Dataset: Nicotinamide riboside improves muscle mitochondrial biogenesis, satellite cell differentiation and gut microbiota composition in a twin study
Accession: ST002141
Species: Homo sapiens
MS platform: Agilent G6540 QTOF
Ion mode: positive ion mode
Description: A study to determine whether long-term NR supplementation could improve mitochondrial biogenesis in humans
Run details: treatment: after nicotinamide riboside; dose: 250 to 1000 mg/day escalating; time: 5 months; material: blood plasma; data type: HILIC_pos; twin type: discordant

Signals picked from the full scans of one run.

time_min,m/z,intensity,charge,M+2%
12.10,172.133,4.7e2,-,-
12.10,143.153,4.5e2,-,-
12.10,254.146,4.1e2,-,-
12.11,200.165,7.1e2,-,-
12.11,629.503,5.0e2,-,-
12.11,572.459,4.8e2,-,-
12.11,208.137,4.7e2,-,-
12.12,243.210,7.7e2,-,-
12.12,225.194,5.2e2,-,-
12.12,426.369,4.6e2,-,-
12.13,136.051,9.3e2,-,-
12.13,155.117,7.8e2,-,-
12.13,255.205,6.1e2,-,-
12.13,245.193,5.5e2,-,-
12.13,484.405,4.5e2,-,-
12.13,169.129,4.5e2,-,-
12.13,396.358,4.3e2,-,-
12.13,318.025,4.2e2,-,-
12.13,206.140,4.2e2,-,-
12.13,453.342,3.8e2,-,-
12.14,257.221,8.4e2,-,-
12.14,213.146,7.6e2,-,-
12.14,341.357,4.3e2,-,-
12.14,295.226,3.9e2,-,-
12.15,312.157,6.7e2,-,-
12.15,290.282,6.3e2,-,-
12.15,152.118,5.9e2,-,-
12.15,659.515,5.7e2,-,-
12.15,496.339,5.6e2,-,-
12.15,74.096,5.5e2,-,-
12.15,150.076,5.4e2,-,-
12.15,703.538,4.4e2,-,-
12.16,195.148,1.4e3,-,-
12.16,454.376,5.7e2,-,-
12.17,251.187,6.7e2,-,-
12.17,168.121,5.8e2,-,-
12.17,181.171,4.1e2,-,-
12.17,216.157,4.1e2,-,-
12.17,288.250,3.8e2,-,-
12.18,277.199,8.7e2,-,-
12.18,213.139,6.8e2,-,-
12.18,112.038,6.3e2,-,-
12.18,422.350,6.0e2,-,-
12.18,356.077,5.0e2,-,-
12.18,172.097,4.9e2,-,-
12.19,224.131,7.2e2,-,-
12.19,209.163,6.1e2,-,-
12.19,484.408,5.7e2,-,-
12.19,228.231,4.5e2,-,-
12.19,520.340,4.1e2,-,-
12.19,211.139,4.1e2,-,-
12.19,392.341,3.9e2,-,-
12.20,391.337,7.4e2,-,-
12.20,208.170,6.7e2,-,-
12.20,169.133,4.7e2,-,-
12.20,645.496,4.1e2,-,-
12.21,227.173,1.9e3,-,-
12.21,245.195,6.2e2,-,-
12.21,364.305,5.7e2,-,-
12.21,167.155,5.2e2,-,-
12.21,252.207,4.5e2,-,-
12.22,193.142,7.3e2,-,-
12.22,300.202,6.9e2,-,-
12.22,226.122,6.4e2,-,-
12.22,294.209,5.1e2,-,-
12.22,383.397,3.8e2,-,-
12.23,426.364,4.0e2,-,-
12.24,199.180,6.3e2,-,-
12.24,272.258,4.8e2,-,-
12.24,107.070,4.6e2,-,-
12.24,572.457,4.1e2,-,-
12.24,173.128,3.9e2,-,-
12.24,311.186,3.9e2,-,-
12.25,354.337,6.5e2,-,-
12.25,178.157,5.1e2,-,-
12.25,223.991,4.3e2,-,-
12.26,218.078,9.8e2,-,-
12.26,133.079,6.7e2,-,-
12.26,201.105,4.7e2,-,-
12.26,127.085,4.1e2,-,-
12.26,235.128,3.9e2,-,-
12.27,378.326,1.1e3,-,-
12.27,369.349,4.3e2,-,-
12.27,402.356,3.9e2,-,-
12.28,440.384,7.2e2,-,-
12.29,243.210,8.1e2,-,-
12.29,251.184,6.1e2,-,-
12.29,454.369,5.4e2,-,-
12.29,210.160,5.0e2,-,-
12.29,125.070,4.5e2,-,-
12.29,227.210,4.3e2,-,-
12.29,209.199,3.9e2,-,-
12.30,393.318,4.3e2,-,-
12.31,351.329,1.0e3,-,-
12.31,280.240,6.0e2,-,-
12.31,498.405,5.2e2,-,-
12.31,396.350,4.8e2,-,-
12.31,340.287,4.0e2,-,-
12.31,167.155,3.8e2,-,-
12.32,230.176,7.9e2,-,-
12.32,294.206,5.9e2,-,-
12.33,367.374,4.9e2,-,-
12.33,164.142,4.5e2,-,-
12.35,364.306,7.7e2,-,-
12.35,185.165,7.4e2,-,-
12.35,199.181,6.6e2,-,-
12.35,126.110,6.1e2,-,-
12.35,163.128,5.2e2,-,-
12.36,732.546,4.4e2,-,-
12.36,258.213,4.4e2,-,-
12.37,256.174,9.0e2,-,-
12.37,112.039,4.4e2,-,-
12.37,286.303,4.2e2,-,-
12.37,211.173,4.0e2,-,-
12.38,195.148,1.3e3,-,-
12.38,169.087,4.1e2,-,-
12.39,542.428,5.0e2,-,-
12.39,166.086,3.9e2,-,-
12.40,514.418,5.0e2,-,-
12.40,183.147,4.0e2,-,-
12.41,195.187,5.4e2,-,-
12.41,410.345,5.1e2,-,-
12.42,498.413,4.0e2,-,-
12.44,122.080,1.0e3,-,-
12.44,422.345,4.7e2,-,-
12.44,268.140,4.5e2,-,-
12.44,426.338,4.1e2,-,-
12.45,349.295,4.8e2,-,-
12.46,280.243,4.6e2,-,-
